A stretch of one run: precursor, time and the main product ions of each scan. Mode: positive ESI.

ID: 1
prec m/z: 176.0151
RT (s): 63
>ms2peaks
106.962 | 233
115.971 | 579
116.931 | 486
120.951 | 411
122.947 | 252
124.972 | 579
138.950 | 999
138.965 | 243
140.963 | 411
156.961 | 243
158.964 | 458
159.973 | 411
166.952 | 177
173.103 | 327

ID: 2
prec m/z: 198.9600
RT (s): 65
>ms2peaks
106.994 | 356
114.957 | 243
116.976 | 313
118.042 | 539
120.950 | 330
121.953 | 269
122.947 | 617
128.016 | 408
134.944 | 304
135.018 | 87
138.953 | 321
139.949 | 382
140.948 | 313
148.013 | 313
149.022 | 278
150.959 | 521
152.960 | 417
156.960 | 374
156.972 | 573
168.967 | 339
172.967 | 521
174.970 | 999
174.989 | 686
176.979 | 295

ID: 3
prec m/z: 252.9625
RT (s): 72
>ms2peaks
115.960 | 174
130.999 | 228
137.073 | 179
138.969 | 195
148.021 | 250
151.051 | 130
156.954 | 239
163.970 | 261
164.965 | 195
165.894 | 179
182.933 | 201
182.984 | 250
183.927 | 179
185.930 | 250
192.959 | 212
198.928 | 999
199.939 | 282
200.922 | 299
201.939 | 239
210.100 | 239
216.932 | 434
217.932 | 445
234.951 | 852
235.950 | 266
236.953 | 223
237.956 | 239
243.909 | 228
248.838 | 217

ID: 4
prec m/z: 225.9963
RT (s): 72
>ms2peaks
98.968 | 433
99.931 | 566
99.999 | 244
104.957 | 411
117.960 | 389
117.977 | 466
118.968 | 500
120.951 | 999
122.957 | 544
123.083 | 588
124.008 | 400
125.890 | 377
126.967 | 400
128.964 | 322
133.103 | 289
134.944 | 500
134.995 | 699
138.969 | 389
140.973 | 466
156.969 | 411
157.975 | 389
158.955 | 311
160.996 | 455
166.960 | 444
178.909 | 322
180.943 | 500
181.016 | 333
184.976 | 333

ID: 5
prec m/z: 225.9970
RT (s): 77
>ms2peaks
98.964 | 393
99.971 | 378
102.973 | 409
113.969 | 205
114.945 | 362
116.955 | 212
116.972 | 574
120.953 | 275
130.892 | 260
133.929 | 47
136.970 | 346
138.970 | 999
139.961 | 322
140.971 | 283
148.952 | 291
150.899 | 55
156.970 | 433
166.966 | 385
174.979 | 559
178.941 | 268
184.941 | 299
184.976 | 315
191.004 | 385
191.921 | 401
195.904 | 244

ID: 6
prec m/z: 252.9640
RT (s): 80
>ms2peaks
91.051 | 279
107.045 | 213
120.951 | 246
125.843 | 224
134.941 | 262
136.921 | 229
136.968 | 218
138.969 | 229
150.972 | 240
152.965 | 235
154.930 | 218
156.971 | 213
159.942 | 191
165.899 | 240
178.925 | 251
180.908 | 262
187.205 | 235
191.943 | 289
194.910 | 202
197.915 | 191
198.929 | 420
200.920 | 224
209.921 | 311
213.091 | 257
216.941 | 366
218.933 | 191
234.949 | 999
235.950 | 224

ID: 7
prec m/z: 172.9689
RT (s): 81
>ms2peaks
90.905 | 468
97.963 | 860
106.995 | 519
116.932 | 999
116.978 | 480
125.984 | 443
132.008 | 531
133.936 | 506
134.941 | 557
135.051 | 468
135.950 | 506
138.950 | 531
139.039 | 506
142.055 | 519
149.088 | 177
150.023 | 392
152.953 | 569
153.002 | 316
153.956 | 341
156.964 | 860
166.880 | 240

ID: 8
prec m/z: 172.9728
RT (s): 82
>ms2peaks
97.959 | 314
110.012 | 248
116.930 | 578
116.976 | 272
117.953 | 297
118.926 | 305
119.892 | 206
128.020 | 413
129.931 | 281
130.972 | 289
133.931 | 239
134.942 | 281
136.069 | 471
136.935 | 776
138.949 | 561
143.969 | 355
146.967 | 289
152.950 | 355
156.965 | 999
158.118 | 289

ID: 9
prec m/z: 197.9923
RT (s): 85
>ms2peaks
101.954 | 386
106.992 | 452
112.004 | 396
116.934 | 556
117.146 | 471
120.957 | 858
120.986 | 339
122.951 | 452
134.941 | 688
138.954 | 773
140.959 | 349
156.969 | 999
158.969 | 801
174.973 | 528
177.002 | 104
179.978 | 226
180.932 | 273
195.965 | 415

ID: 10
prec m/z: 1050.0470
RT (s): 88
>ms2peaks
129.051 | 999
305.245 | 96
378.947 | 226
691.764 | 130
769.674 | 192
872.032 | 198
889.748 | 219
893.676 | 240
927.949 | 82
945.015 | 219

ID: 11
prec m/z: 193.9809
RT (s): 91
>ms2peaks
87.939 | 161
116.932 | 474
133.034 | 333
135.090 | 303
138.959 | 323
140.954 | 484
149.078 | 404
151.950 | 363
152.913 | 474
156.963 | 313
158.972 | 999
163.962 | 494

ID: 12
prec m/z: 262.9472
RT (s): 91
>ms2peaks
146.993 | 348
165.909 | 597
166.965 | 337
174.935 | 358
192.050 | 510
198.926 | 999
206.936 | 489
207.016 | 87
208.930 | 510
216.944 | 380
219.952 | 434
226.905 | 489
226.930 | 467
234.953 | 782
235.823 | 478
252.958 | 293

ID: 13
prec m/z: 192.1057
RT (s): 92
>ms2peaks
86.952 | 424
87.939 | 345
98.962 | 398
116.007 | 477
117.946 | 442
122.949 | 380
134.058 | 283
136.937 | 486
152.950 | 999
160.983 | 389
170.938 | 371
174.094 | 345

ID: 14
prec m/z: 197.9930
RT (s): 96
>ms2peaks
56.058 | 410
89.122 | 364
105.968 | 380
116.916 | 333
116.978 | 310
117.067 | 287
122.945 | 325
124.867 | 132
128.061 | 263
131.081 | 356
134.937 | 271
134.960 | 279
136.979 | 232
138.949 | 496
139.077 | 356
140.963 | 194
152.960 | 209
156.816 | 101
156.961 | 581
157.915 | 155
158.967 | 302
166.956 | 256
168.925 | 287
174.970 | 999
174.993 | 263
175.104 | 70
175.945 | 294
195.943 | 380

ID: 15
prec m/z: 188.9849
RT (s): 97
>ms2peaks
50.916 | 458
115.049 | 293
116.948 | 346
118.967 | 293
122.956 | 999
128.961 | 278
129.899 | 278
131.967 | 300
134.940 | 308
152.950 | 270
156.966 | 338
157.957 | 428
170.978 | 323
174.977 | 451

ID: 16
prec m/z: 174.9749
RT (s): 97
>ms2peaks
105.950 | 350
106.989 | 272
116.977 | 596
120.936 | 359
121.036 | 149
122.008 | 315
122.949 | 552
133.978 | 175
138.952 | 359
139.947 | 386
140.956 | 876
153.068 | 307
156.960 | 999
158.950 | 386
158.970 | 386
160.106 | 315
174.973 | 798

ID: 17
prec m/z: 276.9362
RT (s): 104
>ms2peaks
115.967 | 373
116.108 | 504
116.937 | 404
129.065 | 353
160.096 | 444
167.918 | 333
173.973 | 535
180.919 | 232
185.927 | 373
192.943 | 504
194.905 | 313
198.928 | 303
200.945 | 545
212.928 | 192
216.936 | 444
228.918 | 282
230.919 | 494
234.949 | 999
242.986 | 192
250.915 | 252
254.922 | 414

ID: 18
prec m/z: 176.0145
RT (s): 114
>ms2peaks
92.906 | 240
106.991 | 284
116.976 | 204
120.953 | 635
122.953 | 284
129.960 | 253
134.937 | 247
138.950 | 500
138.990 | 253
139.954 | 197
140.959 | 641
150.953 | 265
152.953 | 265
154.988 | 173
156.961 | 999
160.013 | 74
168.965 | 278

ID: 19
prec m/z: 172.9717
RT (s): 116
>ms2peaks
92.904 | 251
97.957 | 342
105.927 | 259
116.931 | 761
120.088 | 251
129.038 | 307
130.006 | 238
132.006 | 314
134.942 | 580
138.927 | 251
138.951 | 999
144.057 | 314
147.815 | 42
150.013 | 293
152.957 | 293
156.965 | 496
169.905 | 140

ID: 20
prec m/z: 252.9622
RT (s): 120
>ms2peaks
115.965 | 465
122.059 | 344
149.915 | 379
168.951 | 181
177.106 | 95
180.090 | 362
186.223 | 362
194.877 | 276
194.905 | 362
194.947 | 388
198.929 | 672
199.961 | 327
200.908 | 241
200.936 | 215
208.936 | 422
213.920 | 284
216.937 | 577
217.947 | 301
218.933 | 284
232.956 | 301
233.847 | 310
234.945 | 999
235.948 | 301
236.950 | 276

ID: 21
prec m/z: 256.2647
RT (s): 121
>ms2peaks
122.035 | 314
138.962 | 361
140.978 | 250
144.088 | 139
148.947 | 527
152.960 | 333
165.902 | 407
167.921 | 222
168.186 | 222
175.985 | 333
176.931 | 518
176.984 | 435
186.077 | 240
198.917 | 305
199.911 | 259
200.910 | 500
200.936 | 462
201.925 | 721
208.931 | 333
209.014 | 46
212.926 | 194
216.926 | 416
218.918 | 296
219.053 | 222
225.914 | 324
234.943 | 416
236.953 | 999
252.946 | 453

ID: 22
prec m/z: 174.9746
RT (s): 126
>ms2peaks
98.974 | 500
106.992 | 605
108.046 | 317
109.104 | 480
114.987 | 307
117.011 | 298
122.952 | 336
132.002 | 432
132.906 | 288
133.920 | 250
138.948 | 701
139.966 | 423
140.960 | 365
141.035 | 461
141.960 | 394
142.983 | 442
143.921 | 106
151.004 | 375
152.958 | 375
156.960 | 999
156.977 | 768
157.940 | 413
157.960 | 288
158.115 | 183
166.960 | 432
172.949 | 423
174.971 | 624

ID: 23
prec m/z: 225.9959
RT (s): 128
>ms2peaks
98.965 | 455
100.956 | 355
112.954 | 621
113.935 | 411
113.963 | 511
117.977 | 500
118.967 | 355
120.954 | 444
128.960 | 422
138.913 | 611
138.963 | 466
143.895 | 411
146.916 | 677
154.023 | 55
156.973 | 577
164.919 | 411
166.955 | 544
167.006 | 355
168.915 | 455
174.980 | 999
176.979 | 455
178.912 | 366
184.977 | 400
185.974 | 366
195.910 | 366
204.909 | 411

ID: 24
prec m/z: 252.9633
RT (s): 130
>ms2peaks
94.895 | 495
105.069 | 466
107.010 | 400
108.081 | 495
118.003 | 619
124.965 | 495
134.937 | 352
138.967 | 438
156.971 | 438
158.925 | 400
182.930 | 380
183.035 | 314
198.930 | 866
199.925 | 790
200.940 | 504
208.931 | 238
216.944 | 533
217.939 | 438
218.942 | 638
234.947 | 999
235.954 | 361
236.950 | 276
238.217 | 67

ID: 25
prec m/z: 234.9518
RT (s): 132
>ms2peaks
88.967 | 633
113.959 | 433
122.973 | 599
134.947 | 566
136.921 | 377
136.980 | 522
150.964 | 466
162.937 | 488
171.937 | 255
172.935 | 511
174.120 | 389
180.919 | 533
184.960 | 455
190.125 | 455
191.002 | 455
192.081 | 366
198.927 | 688
200.925 | 466
200.945 | 233
208.919 | 466
210.932 | 222
212.914 | 943
214.952 | 266
216.942 | 999
229.030 | 377
232.956 | 377
234.953 | 566

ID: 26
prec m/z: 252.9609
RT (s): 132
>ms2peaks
103.105 | 306
105.136 | 104
111.987 | 268
134.940 | 276
140.919 | 239
140.985 | 380
149.959 | 432
165.913 | 418
169.985 | 216
174.097 | 306
182.984 | 149
183.909 | 388
186.930 | 306
196.908 | 298
198.928 | 813
200.914 | 171
201.922 | 343
216.882 | 306
216.934 | 671
224.976 | 209
234.951 | 999
244.955 | 89

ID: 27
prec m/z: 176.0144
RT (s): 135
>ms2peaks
88.013 | 314
88.950 | 379
100.950 | 148
104.088 | 231
106.993 | 444
119.082 | 324
119.953 | 361
120.955 | 240
121.073 | 305
122.947 | 444
123.891 | 324
132.959 | 342
133.931 | 444
138.952 | 999
139.961 | 416
140.956 | 426
148.959 | 518
153.973 | 407
154.990 | 398
156.931 | 472
156.964 | 721
157.965 | 971
168.956 | 296

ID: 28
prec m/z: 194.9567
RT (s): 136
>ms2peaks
104.951 | 229
107.957 | 393
116.933 | 360
116.970 | 311
118.984 | 254
121.102 | 393
123.116 | 385
127.985 | 270
136.975 | 491
138.952 | 770
140.963 | 360
142.946 | 237
152.984 | 270
156.964 | 622
158.909 | 311
158.980 | 459
159.153 | 106
174.930 | 254
174.973 | 999
188.922 | 303
191.932 | 303

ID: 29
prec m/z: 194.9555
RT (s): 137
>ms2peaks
106.948 | 283
106.964 | 308
116.922 | 375
118.935 | 325
127.002 | 266
130.967 | 133
134.939 | 416
137.073 | 325
138.961 | 999
138.983 | 241
139.940 | 341
150.093 | 341
156.967 | 308
158.919 | 333
173.021 | 250
174.971 | 682
174.976 | 225
174.986 | 425
177.140 | 150
192.884 | 433

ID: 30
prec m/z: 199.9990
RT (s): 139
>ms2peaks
68.033 | 232
116.932 | 372
120.953 | 333
138.952 | 643
140.963 | 248
143.115 | 364
148.945 | 201
154.953 | 93
156.966 | 349
158.968 | 604
160.966 | 364
172.977 | 279
174.972 | 999
175.968 | 341
176.978 | 341
188.979 | 256
192.990 | 263

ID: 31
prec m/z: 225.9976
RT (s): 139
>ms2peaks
97.967 | 264
98.966 | 304
115.967 | 304
116.931 | 480
116.974 | 431
118.969 | 460
122.045 | 59
122.980 | 598
131.079 | 274
133.973 | 558
135.956 | 480
136.919 | 490
138.966 | 999
140.909 | 627
156.971 | 392
166.960 | 852
168.951 | 450
174.982 | 392
175.201 | 108
176.987 | 470
177.915 | 431
182.941 | 598
189.007 | 313
196.933 | 401

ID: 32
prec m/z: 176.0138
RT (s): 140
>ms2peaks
107.082 | 170
112.004 | 120
116.944 | 305
120.079 | 262
122.947 | 290
125.839 | 241
125.971 | 369
128.971 | 255
136.973 | 128
138.954 | 652
156.963 | 999
157.965 | 191
158.967 | 333
159.965 | 298

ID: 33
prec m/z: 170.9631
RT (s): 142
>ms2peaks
67.934 | 266
114.951 | 400
116.932 | 999
116.968 | 124
134.852 | 352
134.940 | 361
152.949 | 790

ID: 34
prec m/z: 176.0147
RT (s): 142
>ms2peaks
56.076 | 229
83.970 | 202
92.949 | 209
110.095 | 261
115.967 | 242
116.113 | 307
116.972 | 287
120.960 | 229
122.951 | 346
134.937 | 176
138.952 | 758
139.951 | 320
139.989 | 242
140.963 | 575
141.046 | 163
156.962 | 999
158.975 | 281
170.967 | 405
171.074 | 111
174.123 | 248

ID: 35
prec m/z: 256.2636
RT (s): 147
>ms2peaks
134.956 | 378
157.857 | 466
165.902 | 349
167.083 | 349
167.926 | 524
172.046 | 378
174.977 | 398
176.934 | 194
184.957 | 388
193.903 | 320
198.918 | 495
216.937 | 679
219.926 | 320
222.938 | 562
234.948 | 466
235.951 | 543
236.943 | 349
237.014 | 107
249.932 | 97
253.951 | 999

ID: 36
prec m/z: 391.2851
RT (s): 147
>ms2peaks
111.045 | 278
149.019 | 999
150.025 | 240
176.905 | 370
203.140 | 314
205.130 | 250
286.985 | 333
298.976 | 462
304.338 | 83
305.868 | 407
307.858 | 250
322.232 | 287
327.884 | 416
335.033 | 83
339.848 | 379
375.213 | 351
389.252 | 278

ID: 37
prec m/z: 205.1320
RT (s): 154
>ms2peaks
98.960 | 275
99.028 | 450
114.955 | 427
116.993 | 236
120.954 | 519
123.066 | 282
124.938 | 92
134.942 | 282
137.971 | 198
138.965 | 999
139.994 | 359
140.911 | 328
152.955 | 389
161.064 | 290
165.966 | 275
174.959 | 191
178.925 | 221
182.975 | 214
184.969 | 313
198.943 | 328

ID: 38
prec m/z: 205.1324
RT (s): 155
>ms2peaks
97.963 | 274
104.959 | 230
109.097 | 248
111.106 | 362
115.969 | 416
134.937 | 221
138.964 | 999
148.947 | 354
156.065 | 380
158.090 | 398
165.067 | 354
174.984 | 380
178.928 | 362
198.004 | 345
202.015 | 371

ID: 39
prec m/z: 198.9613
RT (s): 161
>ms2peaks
105.067 | 59
116.933 | 157
116.974 | 78
117.979 | 255
120.952 | 979
122.950 | 343
128.021 | 421
128.946 | 588
134.940 | 627
136.959 | 470
138.959 | 401
139.953 | 411
140.959 | 401
147.970 | 519
156.965 | 744
156.984 | 774
158.967 | 441
163.962 | 137
170.960 | 392
174.978 | 999
176.799 | 166
176.968 | 294
177.090 | 225
179.983 | 401
194.905 | 284

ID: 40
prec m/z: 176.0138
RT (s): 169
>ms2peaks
80.997 | 181
88.987 | 302
91.055 | 176
94.899 | 187
98.968 | 214
106.962 | 225
115.967 | 241
116.933 | 170
116.989 | 247
118.963 | 159
120.956 | 170
121.938 | 71
138.950 | 999
139.954 | 274
140.964 | 313
141.070 | 66
141.920 | 77
146.022 | 220
152.952 | 66
156.962 | 593
158.968 | 280
167.954 | 198
170.965 | 203

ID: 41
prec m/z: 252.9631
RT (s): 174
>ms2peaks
109.068 | 209
136.919 | 180
140.921 | 197
150.963 | 275
164.975 | 233
165.971 | 305
173.933 | 311
176.164 | 168
190.949 | 293
194.947 | 281
198.928 | 856
200.928 | 180
214.963 | 102
215.951 | 185
216.826 | 215
216.941 | 485
217.941 | 263
218.944 | 168
222.947 | 269
232.923 | 96
233.908 | 377
234.951 | 999
235.950 | 275
236.949 | 185
240.992 | 305
242.924 | 239
244.957 | 72
248.967 | 281

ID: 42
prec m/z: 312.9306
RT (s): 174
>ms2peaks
116.935 | 475
135.115 | 277
146.003 | 356
157.932 | 544
172.951 | 336
197.954 | 366
198.932 | 396
199.927 | 406
228.819 | 317
237.869 | 228
243.884 | 435
253.928 | 297
258.898 | 999
259.903 | 346
260.905 | 475
269.222 | 49
273.107 | 277
276.902 | 356
276.952 | 267
293.853 | 386
294.916 | 326
296.912 | 336
297.876 | 406

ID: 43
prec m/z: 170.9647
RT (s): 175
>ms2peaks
97.959 | 386
110.010 | 177
114.938 | 209
116.930 | 999
118.980 | 145
132.958 | 259
133.979 | 297
134.947 | 221
135.942 | 190
136.045 | 82
136.933 | 348
152.950 | 240
162.941 | 209
170.967 | 247

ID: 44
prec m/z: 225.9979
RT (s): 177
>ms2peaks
97.936 | 266
98.964 | 275
99.947 | 416
100.959 | 283
103.938 | 366
104.963 | 308
107.992 | 400
115.965 | 383
116.963 | 183
119.955 | 358
120.955 | 999
122.964 | 400
123.077 | 308
126.967 | 682
130.960 | 524
135.076 | 375
138.962 | 733
148.947 | 250
149.054 | 333
156.974 | 316
163.990 | 325
173.905 | 408
174.985 | 316

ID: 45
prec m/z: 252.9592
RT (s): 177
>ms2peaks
112.952 | 277
113.009 | 148
115.965 | 206
120.953 | 232
136.059 | 213
138.961 | 239
142.991 | 342
143.952 | 303
161.049 | 251
169.907 | 187
175.929 | 303
177.912 | 271
182.981 | 374
198.931 | 258
199.927 | 232
200.939 | 232
202.854 | 84
203.995 | 206
205.036 | 309
206.839 | 97
208.922 | 277
216.939 | 999
217.930 | 303
218.936 | 297
234.947 | 702
235.943 | 264
236.947 | 271
250.934 | 290

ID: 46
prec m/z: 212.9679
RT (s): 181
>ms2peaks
120.952 | 468
123.035 | 446
131.981 | 393
134.944 | 319
150.960 | 202
156.976 | 999
167.037 | 542
168.964 | 446
185.995 | 691

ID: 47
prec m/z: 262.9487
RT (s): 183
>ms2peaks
118.906 | 270
138.962 | 342
146.964 | 288
150.013 | 459
172.964 | 396
188.867 | 288
194.933 | 549
195.050 | 252
196.950 | 261
198.928 | 999
201.950 | 423
203.918 | 405
206.913 | 306
208.913 | 369
216.942 | 342
219.929 | 360
220.895 | 315
221.870 | 387
234.954 | 432
236.947 | 324

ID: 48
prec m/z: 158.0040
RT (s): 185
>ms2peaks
88.955 | 485
97.961 | 466
106.965 | 428
124.972 | 409
133.977 | 999
134.939 | 371
135.945 | 238
138.950 | 228
143.136 | 219
150.943 | 257

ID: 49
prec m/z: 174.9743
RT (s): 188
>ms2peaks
90.907 | 302
92.908 | 209
102.956 | 203
116.935 | 214
118.927 | 280
120.953 | 220
122.949 | 203
138.953 | 999
140.952 | 252
145.958 | 324
156.961 | 807
157.983 | 176
166.973 | 252
174.973 | 489

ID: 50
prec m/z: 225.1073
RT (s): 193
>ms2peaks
97.971 | 242
104.957 | 288
112.990 | 318
116.972 | 303
120.953 | 333
121.949 | 318
126.969 | 242
128.948 | 431
132.897 | 325
138.967 | 439
148.957 | 121
156.974 | 560
157.985 | 348
166.973 | 227
174.983 | 999

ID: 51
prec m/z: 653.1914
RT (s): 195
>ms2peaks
263.064 | 914
312.816 | 508
338.082 | 559
344.099 | 643
368.004 | 542
379.932 | 610
388.883 | 593
410.117 | 576
419.110 | 999
425.104 | 660
483.201 | 491
489.808 | 626
490.217 | 491
491.134 | 626
500.877 | 440
529.860 | 491
560.237 | 643
567.724 | 626
572.167 | 576
572.657 | 542
577.803 | 440
580.701 | 508
587.295 | 440
594.727 | 880
594.771 | 423
606.698 | 474
612.777 | 576
635.816 | 711

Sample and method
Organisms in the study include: Acropora, Porites
Mass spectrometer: maXis
Sample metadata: transect sample: A; extract: 70% methanol; material: coral or algae tissue disc; setting: Malden island; method: maXis qTOF positive mode
Project: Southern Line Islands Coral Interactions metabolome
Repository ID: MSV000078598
